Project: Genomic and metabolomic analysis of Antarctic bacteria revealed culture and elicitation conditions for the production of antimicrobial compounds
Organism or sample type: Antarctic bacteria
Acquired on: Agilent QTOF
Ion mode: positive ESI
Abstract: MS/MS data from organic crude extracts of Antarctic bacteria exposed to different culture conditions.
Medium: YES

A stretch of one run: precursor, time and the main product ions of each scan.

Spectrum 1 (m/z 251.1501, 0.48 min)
> 60 %: 56.0382 | 25–60 %: 81.0290 93.0272 82.0362 83.0430 54.0228 | 5–25 %: 66.0199 55.0280 80.0340 86.0234 57.9739 68.0235 65.0241 57.0472

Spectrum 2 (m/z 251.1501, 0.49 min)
> 60 %: 56.0382 | 25–60 %: 83.0432 82.0352 81.0279 54.0226 66.0202 | 5–25 %: 55.0298 93.0247 57.0419 70.0350 70.0512 68.0372 58.0427 69.0560

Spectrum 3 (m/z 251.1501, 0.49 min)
> 60 %: 56.0390 82.0377 | 25–60 %: 93.0268 83.0455 54.0234 81.0305 | 5–25 %: 55.0296 66.0208 69.0589 51.0129 57.0464 213.9003 70.0526 111.8485

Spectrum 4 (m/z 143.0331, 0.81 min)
> 60 %: 51.0120 | 25–60 %: 63.0092 73.9980 | 5–25 %: 64.0177 75.0066 89.0207 60.9753 65.0256 68.0343 62.0003 90.0216 55.9232 50.0061 77.0240

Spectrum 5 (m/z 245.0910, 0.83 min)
> 60 %: 91.0347 65.0252 77.0222 | 5–25 %: 66.0277 63.0095 115.0283 103.0325 102.0239 117.0211 104.0370 79.0103 53.0241 128.0227 | ≤ 5 %: 78.0176

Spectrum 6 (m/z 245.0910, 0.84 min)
> 60 %: 91.0348 | 25–60 %: 65.0246 77.0230 | 5–25 %: 130.0382 63.0098 92.0338 78.0273 104.0363 51.0119 127.0321 102.0237 53.0016 128.0340 117.0306

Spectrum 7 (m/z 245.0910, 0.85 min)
> 60 %: 91.0344 | 25–60 %: 65.0249 77.0205 | 5–25 %: 103.0305 51.0129 66.0285 78.0268 63.0089 52.0211 120.0305 109.0505 57.0066 116.0300 115.0300

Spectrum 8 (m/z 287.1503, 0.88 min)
> 60 %: 81.0272 | 25–60 %: 54.0215 | 5–25 %: 55.0295 82.0322 77.0202 102.0112 90.0269 102.0252 103.0322 | ≤ 5 %: 89.0178 52.0051 169.0412 123.0522 91.0353

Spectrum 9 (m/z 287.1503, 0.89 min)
> 60 %: 54.0229 81.0284 | 25–60 %: 55.0296 | 5–25 %: 77.0233 82.0361 103.0328 123.0522 140.0204 182.0468 169.0433 52.0060 | ≤ 5 %: 114.0244 51.0121 170.2179

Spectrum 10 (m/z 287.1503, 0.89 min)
> 60 %: 81.0279 54.0229 | 25–60 %: 55.0308 | 5–25 %: 82.0346 103.0318 77.0226 91.0350 65.0253 168.0327 140.0205 69.0307 154.0353 | ≤ 5 %: 123.0515 123.0654

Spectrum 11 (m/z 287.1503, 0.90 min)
> 60 %: 54.0228 81.0283 | 25–60 %: 55.0306 | 5–25 %: 77.0217 82.0360 129.0268 115.0281 103.0342 123.0508 91.0353 154.0329 76.0090 129.0391 128.0219

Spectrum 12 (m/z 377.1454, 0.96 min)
> 60 %: 145.0470 69.0190 130.0362 170.0360 198.0250 172.0534 103.0348 77.0227 | 25–60 %: 116.0266 156.0202 91.0356 57.0217 118.0404 128.0241

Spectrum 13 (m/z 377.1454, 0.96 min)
> 60 %: 103.0328 118.0394 145.0469 57.0211 | 25–60 %: 157.0377 172.0496 170.0369 116.0235 91.0360 102.0141 131.0381 | 5–25 %: 130.0386 104.0312 143.0312

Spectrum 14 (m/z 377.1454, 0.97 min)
> 60 %: 145.0445 | 25–60 %: 170.0341 118.0408 198.0251 103.0320 57.0209 69.0188 130.0373 172.0465 53.0264 | 5–25 %: 91.0352 61.0164 119.0416 128.0238

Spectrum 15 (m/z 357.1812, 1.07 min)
> 60 %: 207.0507 77.0228 120.0556 | 25–60 %: 93.0512 91.0359 | 5–25 %: 208.0529 103.0334 57.0215 223.0769 118.0414 65.0258 94.0514 78.0266 105.0368

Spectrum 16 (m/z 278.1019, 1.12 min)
> 60 %: 53.0277 55.0068 81.0173 | 5–25 %: 106.9913 85.0235 77.0236 56.0112 65.0244 82.0213 63.0080 193.0365 93.0369 109.0052 | ≤ 5 %: 221.0333

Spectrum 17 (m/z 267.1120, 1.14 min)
> 60 %: 140.0226 | 25–60 %: 115.0326 113.0177 141.0285 | 5–25 %: 77.0232 205.0376 114.0212 167.0297 152.0302 166.0211 166.0334 169.0422 156.0341 116.0355

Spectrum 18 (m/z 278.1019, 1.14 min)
> 60 %: 81.0182 53.0278 | 25–60 %: 55.0071 106.9921 | 5–25 %: 77.0228 56.0378 103.0216 109.0067 80.0350 136.9955 51.0154 130.0393 63.0094 107.9941

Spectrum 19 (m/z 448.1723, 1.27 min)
> 60 %: 136.9868 | 5–25 %: 74.0407 81.0117 108.9992 137.9897 106.9836 | ≤ 5 %: 56.0346 53.0247 115.0541 58.0490 55.0031

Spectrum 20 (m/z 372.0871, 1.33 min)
> 60 %: 55.0401 | 25–60 %: 73.0449 72.0614 93.0348 98.0698 169.0342 | 5–25 %: 193.0250 67.0378 141.0301 136.0777 129.0121 85.0641 85.0151 57.0557

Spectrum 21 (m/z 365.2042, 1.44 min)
> 60 %: 167.0468 195.0664 | 25–60 %: 168.0584 180.0569 103.0389 115.0390 128.0418 167.0616 79.0426 231.0631 55.0103 98.0690 209.0488 91.0420

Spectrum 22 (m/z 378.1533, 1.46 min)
> 60 %: 103.0265 145.0376 172.0407 198.0137 | 25–60 %: 130.0314 170.0259 116.0184 199.0169 118.0340 | 5–25 %: 77.0174 91.0296 171.0304 143.0234 132.0481

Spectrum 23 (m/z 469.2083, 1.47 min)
> 60 %: 198.0157 172.0435 | 5–25 %: 243.0261 199.0188 186.0543 171.0371 244.0284 200.0301 170.0265 145.0391 214.0465 | ≤ 5 %: 173.0417 157.0201 130.0319

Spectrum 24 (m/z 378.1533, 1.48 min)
> 60 %: 170.0269 198.0164 103.0271 172.0433 | 25–60 %: 118.0342 145.0376 130.0319 77.0180 171.0314 157.0227 | 5–25 %: 116.0180 104.0251 91.0288 156.0141

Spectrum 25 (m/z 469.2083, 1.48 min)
> 60 %: 198.0148 | 25–60 %: 172.0425 243.0255 | 5–25 %: 186.0543 199.0208 200.0267 171.0346 173.0472 145.0400 170.0276 103.0270 244.0266 | ≤ 5 %: 130.0287 116.0184

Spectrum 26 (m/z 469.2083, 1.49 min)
> 60 %: 198.0649 172.0862 | 5–25 %: 243.0852 186.1026 200.0806 170.0686 145.0758 199.0689 244.0872 130.0618 173.0905 | ≤ 5 %: 77.0384 61.0287 158.0636

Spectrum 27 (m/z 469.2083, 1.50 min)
> 60 %: 198.0637 172.0861 | 5–25 %: 243.0854 170.0678 199.0688 173.0886 186.1016 145.0719 244.0850 200.0785 91.0536 | ≤ 5 %: 157.0599 92.0492 167.0513

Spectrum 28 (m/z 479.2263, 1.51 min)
> 60 %: 70.0557 | 5–25 %: 116.0286 167.0360 143.0498 132.0595 73.0186 97.0629 276.1093 225.0705 153.0441 130.0437 135.0350 208.0786 121.0494

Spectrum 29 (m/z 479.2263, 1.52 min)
> 60 %: 86.0834 | 25–60 %: 55.0459 70.0559 | 5–25 %: 97.0102 159.0684 194.0671 296.9520 226.1234 123.0739 115.0384 275.0804 158.0758 223.0875 132.9719

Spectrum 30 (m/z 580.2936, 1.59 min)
> 60 %: 81.0683 281.1076 228.0411 180.0603 91.0535 107.0127 65.0377 193.0940 96.0769 97.0348 92.0557 | 25–60 %: 135.0735 126.0888 196.0699

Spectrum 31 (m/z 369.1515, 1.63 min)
> 60 %: 73.0476 309.0446 204.0315 259.0440 55.0406 129.0230 167.0314 117.0326 197.0606 | 25–60 %: 259.0276 269.0402 116.0204 153.0200 66.0172

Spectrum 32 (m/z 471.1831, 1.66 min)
> 60 %: 276.0668 55.0559 69.0675 92.0589 82.0270 251.0901 | 25–60 %: 91.0516 169.0670 95.0470 145.0728 269.0838 139.0233 365.0749 86.0689

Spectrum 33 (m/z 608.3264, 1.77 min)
> 60 %: 291.1351 309.1431 69.0702 238.1152 128.0339 | 25–60 %: 133.0268 205.0987 217.9637 106.1044 298.1118 251.1341 252.0963 215.0645 294.0145

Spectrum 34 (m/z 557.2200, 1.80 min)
> 60 %: 172.0894 92.0468 131.0560 308.1555 | 25–60 %: 165.0961 141.0704 167.0509 200.0729 67.0507 329.1699 176.0675 376.1040 198.0641 145.1001

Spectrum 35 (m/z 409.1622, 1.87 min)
> 60 %: 117.0443 | 25–60 %: 55.0472 311.1173 165.0373 89.0331 104.0337 103.0399 99.9996 119.0712 279.0669 67.0211 77.0301 240.0736 256.0753

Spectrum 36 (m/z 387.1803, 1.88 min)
> 60 %: 105.0564 77.0287 | 25–60 %: 79.0436 103.0417 | 5–25 %: 106.0581 80.0466 66.0328 78.0307 61.0194 131.0527 91.0416 93.0565 | ≤ 5 %: 51.0159 55.0470

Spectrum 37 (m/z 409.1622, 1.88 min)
> 60 %: 133.0108 | 25–60 %: 160.0163 97.0401 120.9970 105.0188 132.0286 178.9951 192.0429 130.0137 149.9981 | 5–25 %: 132.9906 115.0399 275.0807 92.0348

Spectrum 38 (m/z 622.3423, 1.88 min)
> 60 %: 128.0160 227.0661 215.0392 | 25–60 %: 337.1351 378.1524 211.0439 72.0707 242.0522 263.1034 160.0559 169.0355 263.0085 292.1381 359.9610

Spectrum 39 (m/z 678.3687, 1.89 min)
> 60 %: 379.1347 | 25–60 %: 128.0168 292.1175 466.1560 333.1376 | 5–25 %: 227.0705 215.0353 361.1305 147.0310 354.1250 436.1554 248.0961 274.1074 82.0138

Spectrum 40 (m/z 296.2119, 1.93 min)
> 60 %: 167.0519 | 25–60 %: 107.0458 80.0403 93.0457 | 5–25 %: 166.0427 168.0576 66.0371 77.0291 65.0306 115.0381 81.0476 104.0360 119.0438 94.0518

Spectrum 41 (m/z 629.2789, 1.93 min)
> 60 %: 195.0409 | 25–60 %: 483.4084 281.0665 73.0372 | 5–25 %: 178.0527 267.0839 101.0608 91.0446 216.0675 246.0406 57.0264 381.1473 109.0136 86.0874

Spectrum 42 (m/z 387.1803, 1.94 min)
> 60 %: 105.0581 | 25–60 %: 77.0298 79.0455 | 5–25 %: 103.0412 91.0440 106.0611 | ≤ 5 %: 104.0448 80.0485 57.0274 93.0585 78.0349 59.0399 65.0317

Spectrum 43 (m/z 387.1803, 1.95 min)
> 60 %: 105.0577 | 25–60 %: 77.0298 79.0450 | 5–25 %: 103.0422 106.0608 91.0435 93.0577 | ≤ 5 %: 78.0343 69.0276 51.0167 92.0473 105.0297 104.0443

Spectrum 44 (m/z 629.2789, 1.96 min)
> 60 %: 195.0407 181.0611 | 25–60 %: 169.0295 490.9971 55.0460 156.0620 281.0731 95.0743 | 5–25 %: 74.0515 295.0679 60.0413 189.0798 282.0812 183.0762

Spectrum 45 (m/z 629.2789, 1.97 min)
> 60 %: 71.0529 135.0842 281.0820 148.0591 107.0385 | 25–60 %: 69.0255 371.0528 405.1299 226.1212 140.0466 84.0348 107.0718 159.0256 142.0284

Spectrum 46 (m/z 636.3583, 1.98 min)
> 60 %: 128.0162 337.1322 | 25–60 %: 211.0442 424.1545 319.1203 133.0199 376.1440 338.1346 | 5–25 %: 94.0504 316.1307 228.0775 346.1669 291.1374 307.1259

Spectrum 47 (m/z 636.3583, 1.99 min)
> 60 %: 337.1725 | 25–60 %: 211.0672 227.0950 319.1544 378.1959 394.1899 128.0294 275.1294 340.1759 336.1471 241.0402 181.0927 380.1699 209.0853

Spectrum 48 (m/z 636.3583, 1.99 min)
> 60 %: 337.2321 128.0539 211.1048 | 25–60 %: 319.2196 424.2774 227.1381 406.2632 87.1146 307.2169 | 5–25 %: 320.2192 302.2049 338.2366 528.3239 291.2181

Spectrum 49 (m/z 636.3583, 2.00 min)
> 60 %: 337.2310 128.0549 227.1387 | 25–60 %: 247.1728 394.2561 351.2532 124.0557 264.2003 208.0741 281.1594 291.2182 211.1062 223.0632 211.0651

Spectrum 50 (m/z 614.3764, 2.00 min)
> 60 %: 72.0943 | 25–60 %: 60.0551 56.0596 86.1114 57.0800 127.1346 | 5–25 %: 74.0741 71.0987 125.0933 55.0641 57.0428 102.0727 84.0593 196.2049

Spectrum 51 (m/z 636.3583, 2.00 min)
> 60 %: 424.2756 319.2193 142.0921 128.0561 | 25–60 %: 344.2722 351.2544 194.1122 227.1425 337.2408 305.2374 291.2267 239.1192 219.1361 506.3406

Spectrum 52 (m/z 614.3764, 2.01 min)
> 60 %: 72.0939 | 25–60 %: 60.0551 74.0731 57.0798 56.0593 | 5–25 %: 86.1112 59.0591 55.0643 67.0639 182.1850 159.1421 127.1354 143.1071 125.0926

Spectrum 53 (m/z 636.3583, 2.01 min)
> 60 %: 128.0574 337.2351 211.1068 | 25–60 %: 305.2412 69.0465 182.0908 219.2088 87.0591 377.2277 130.0882 310.1851 374.2589 335.2245 381.2479

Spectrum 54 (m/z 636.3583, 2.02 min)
> 60 %: 69.0249 | 25–60 %: 211.0460 128.0196 | 5–25 %: 87.0324 251.1063 74.0523 101.0468 296.1670 289.0698 250.1112 227.0761 83.0390 227.0346 374.1656

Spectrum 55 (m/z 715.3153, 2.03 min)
> 60 %: 195.0414 281.0667 | 25–60 %: 72.0722 74.0521 | 5–25 %: 282.0725 127.0235 299.0748 385.0963 453.1217 176.0443 106.9974 126.9346 267.0896 86.0856

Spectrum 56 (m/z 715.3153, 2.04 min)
> 60 %: 195.0401 | 25–60 %: 281.0673 213.0464 267.0881 | 5–25 %: 109.0145 72.0738 196.0430 282.0750 299.0716 86.0857 70.0556 142.1042 267.0405 110.0171

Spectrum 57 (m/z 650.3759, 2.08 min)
> 60 %: 128.0150 307.1241 | 25–60 %: 351.1462 378.1443 305.1443 211.0456 227.0813 333.1382 193.0366 241.0131 376.1331 264.0906 310.0967 392.1660

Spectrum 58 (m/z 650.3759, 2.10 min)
> 60 %: 227.0982 365.2034 347.1943 | 25–60 %: 406.2299 215.0602 452.2391 211.0669 264.1492 72.0787 366.2060 416.2051 128.0309 311.1380 197.0918

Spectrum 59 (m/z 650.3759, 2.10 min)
> 60 %: 365.2032 211.0663 227.0967 | 25–60 %: 128.0303 406.2275 319.1959 452.2267 241.0399 181.0575 347.1925 | 5–25 %: 239.1332 335.1863 348.1969 241.0712

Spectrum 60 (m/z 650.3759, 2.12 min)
> 60 %: 227.0975 | 25–60 %: 153.0601 215.0616 365.2068 241.0363 140.0676 376.2151 128.0325 338.1674 278.1792 110.0220 211.0703 372.1847 347.2032
